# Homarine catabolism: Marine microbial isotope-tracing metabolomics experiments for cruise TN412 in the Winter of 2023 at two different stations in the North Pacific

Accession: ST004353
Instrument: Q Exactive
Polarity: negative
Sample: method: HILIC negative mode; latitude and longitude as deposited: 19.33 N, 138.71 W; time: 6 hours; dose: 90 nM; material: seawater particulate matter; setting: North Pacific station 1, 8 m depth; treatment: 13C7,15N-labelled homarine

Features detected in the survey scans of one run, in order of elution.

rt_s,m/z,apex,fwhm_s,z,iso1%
1007,195.906,3.4e4,12,-,-
1008,284.268,2.6e4,6,-,-
1009,165.019,3.1e4,6,-,-
1009,114.019,2.6e4,11,-,-
1011,406.903,3.2e4,13,-,-
1011,215.010,3.1e4,11,-,-
1013,136.891,3.9e4,56,-,-
1013,226.926,3.1e4,16,-,-
1013,165.040,2.8e4,11,-,-
1014,96.976,4.1e4,48,-,-
1014,61.027,6.8e4,22,-,-
1014,135.970,1.8e4,8,-,-
1015,148.112,4.8e4,70,-,-
1015,98.965,4.2e4,16,-,-
1017,211.280,3.6e4,26,-,-
1017,284.268,3.3e4,8,-,-
1018,136.051,6.8e4,7,-,-
1018,130.040,4.3e4,7,-,-
1018,143.915,2.8e4,11,-,-
1020,82.960,3.2e4,10,-,-
1020,178.902,3.1e4,29,-,-
1020,143.070,3.1e4,18,-,-
1021,121.028,1.4e5,18,-,-
1021,98.955,8.4e4,37,-,-
1021,74.993,7.6e4,24,-,-
1021,98.966,5.4e4,11,-,-
1022,61.002,1.4e5,3,-,-
1022,114.935,3.1e4,24,-,-
1023,93.000,2.7e4,9,-,-
1024,165.019,2.4e4,11,-,-
1025,214.080,1.6e5,59,-,-
1025,180.958,3.2e4,25,-,-
1026,99.044,2.4e4,7,-,-
1027,109.941,3.7e4,11,-,-
1027,140.965,3.6e4,39,-,-
1028,163.062,2.7e4,8,-,-
1029,226.925,2.9e4,36,-,-
1029,93.008,2.1e4,9,-,-
1032,61.017,1.1e5,7,-,-
1033,212.874,2.2e4,6,-,-
1034,256.236,3.7e4,21,-,-
1034,120.937,2.9e4,9,-,-
1034,312.894,3.8e4,17,-,-
1035,61.027,9.1e4,14,-,-
1035,98.966,6.9e4,26,-,-
1036,92.049,1.2e5,93,-,-
1036,228.070,5.4e4,12,-,-
1036,212.018,4.9e4,45,-,-
1036,152.035,2.9e4,9,-,-
1036,137.035,2.4e4,7,-,-
1037,95.024,5.7e4,39,-,-
1038,61.005,6.1e4,16,-,-
1038,86.024,6.1e4,50,-,-
1038,112.998,3.8e4,25,-,-
1039,132.056,1.7e5,4,-,-
1039,71.013,4.3e4,6,-,-
1039,116.079,3.3e4,15,-,-
1039,136.939,3.1e4,17,-,-
1040,114.935,4.3e4,5,-,-
1040,211.280,3.5e4,8,-,-
1041,210.059,1.1e5,25,-,-
1042,176.941,3.8e4,8,-,-
1042,95.951,3.1e4,9,-,-
1042,93.017,2.7e4,15,-,-
1043,214.080,1.6e5,35,-,-
1043,237.124,6.3e4,48,-,-
1043,134.915,4.0e4,10,-,-
1044,352.887,4.1e4,9,-,-
1044,143.070,4.0e4,7,-,-
1044,174.908,3.3e4,8,-,-
1044,97.040,2.5e4,8,-,-
1045,82.040,5.4e4,12,-,-
1045,118.040,5.1e4,20,-,-
1045,171.067,5.0e4,12,-,-
1045,102.055,4.2e4,90,-,-
1045,163.062,4.1e4,11,-,-
1045,157.011,3.7e4,27,-,-
1046,80.011,4.4e4,167,-,-
1047,121.051,5.3e4,21,-,-
1047,82.960,3.1e4,13,-,-
1048,165.019,1.6e5,12,-,-
1048,141.000,1.1e5,110,-,-
1048,120.056,7.4e4,8,-,-
1048,96.976,4.3e4,24,-,-
1049,122.967,1.3e5,142,-,-
1049,74.993,6.5e4,34,-,-
1049,284.268,2.7e4,13,-,-
1050,238.890,4.0e4,23,-,-
1051,222.915,1.2e5,140,-,-
1051,148.112,4.7e4,60,-,-
1051,256.236,4.5e4,35,-,-
1051,116.959,3.3e4,23,-,-
1051,114.935,2.8e4,8,-,-
1051,211.280,2.7e4,6,-,-
1051,61.036,6.5e4,31,-,-
1052,61.004,5.7e4,42,-,-
1052,244.906,4.1e4,8,-,-
1052,175.062,3.5e4,12,-,-
1053,105.045,6.3e4,28,-,-
1053,228.932,6.1e4,53,-,-
1053,134.035,5.0e4,35,-,-
1053,81.045,4.7e4,37,-,-
1053,212.874,2.4e4,9,-,-
1054,212.132,5.2e4,33,-,-
1054,337.906,3.8e4,9,-,-
1054,206.046,3.1e4,8,-,-
1055,68.013,1.4e5,5,-,-
1055,82.029,8.1e4,10,-,-
1055,136.051,6.9e4,9,-,-
1055,123.055,6.4e4,11,-,-
1055,148.051,6.0e4,35,-,-
1055,140.965,4.6e4,67,-,-
1055,124.051,4.1e4,9,-,-
1055,228.070,3.9e4,13,-,-
1055,97.040,3.2e4,11,-,-
1055,264.899,2.9e4,6,-,-
1055,114.019,2.9e4,12,-,-
1056,61.027,7.5e4,23,-,-
1056,354.879,3.1e4,5,-,-
1058,180.958,3.4e4,11,-,-
1058,176.941,3.3e4,14,-,-
1059,156.942,2.1e5,140,-,-
1059,109.040,1.6e5,4,-,-
1059,107.035,1.4e5,4,-,-
1059,188.939,8.1e4,137,-,-
1059,110.939,3.9e4,45,-,-
1060,162.959,1.5e5,134,-,-
1060,145.051,9.7e4,16,-,-
1060,92.024,7.0e4,16,-,-
1060,118.040,3.6e4,9,-,-
1061,312.894,4.4e4,13,-,-
1061,138.910,3.4e4,26,-,-
1062,61.027,6.1e4,15,-,-
1062,134.915,4.3e4,9,-,-
1062,352.887,3.4e4,6,-,-
1062,116.079,2.9e4,8,-,-
1063,117.018,4.7e4,31,-,-
1063,165.040,3.1e4,7,-,-
1063,137.035,3.0e4,11,-,-
1063,167.057,2.8e4,9,-,-
1064,61.017,1.1e5,9,-,-
1064,178.902,4.4e4,21,-,-
1065,143.915,3.7e4,8,-,-
1066,211.280,3.3e4,38,-,-
1067,134.894,1.3e5,18,-,-
1067,114.933,1.3e5,25,-,-
1067,118.926,7.8e4,19,-,-
1067,136.891,5.8e4,17,-,-
1067,195.906,4.6e4,19,-,-
1067,87.019,2.5e4,13,-,-
1068,194.906,1.7e5,29,-,-
1068,99.925,1.1e5,23,-,-
1069,157.011,4.3e4,82,-,-
1069,235.121,3.5e4,7,-,-
1071,115.920,4.4e4,80,-,-
1072,264.899,2.3e4,9,-,-
1073,61.036,6.3e4,6,-,-
1073,258.882,3.5e4,8,-,-
1073,256.891,3.2e4,11,-,-
1073,78.918,3.1e4,5,-,-
1073,134.915,3.0e4,8,-,-
1074,61.115,1.6e5,41,-,-
1075,238.890,2.7e4,5,-,-
1075,160.964,2.6e4,8,-,-
1076,61.004,5.9e4,21,-,-
1076,337.906,3.9e4,60,-,-
1077,226.923,3.2e4,8,-,-
1078,61.017,8.6e4,6,-,-
1078,228.070,3.8e4,25,-,-
1079,258.882,3.5e4,9,-,-
1080,107.035,1.3e5,8,-,-
1080,148.051,4.5e4,10,-,-
1080,122.033,3.9e4,7,-,-
1080,107.043,3.5e4,7,-,-
1080,107.024,2.9e4,9,-,-
1081,134.035,3.7e4,15,-,-
1081,144.975,2.9e4,15,-,-
1083,61.027,7.9e4,15,-,-
1083,61.036,7.6e4,22,-,-
1083,99.019,2.6e4,18,-,-
1083,167.057,2.2e4,11,-,-
1084,96.976,3.0e4,9,-,-
1085,238.890,2.9e4,11,-,-
1085,262.908,6.7e4,54,-,-
1085,123.982,2.7e4,6,-,-
1086,61.027,6.4e4,16,-,-
1086,134.918,4.0e4,9,-,-
1086,71.013,3.6e4,9,-,-
1086,111.019,2.6e4,9,-,-
1087,283.629,4.1e4,106,-,-
1087,80.916,3.6e4,38,-,-
1087,138.940,2.2e4,12,-,-
1088,138.910,3.5e4,16,-,-
1089,115.003,2.9e4,9,-,-
1091,61.002,1.5e5,10,-,-
1091,116.079,2.0e4,7,-,-
1092,328.925,6.4e4,43,-,-
1093,74.993,8.8e4,6,-,-
1094,132.056,1.2e5,16,-,-
1094,118.040,5.8e4,17,-,-
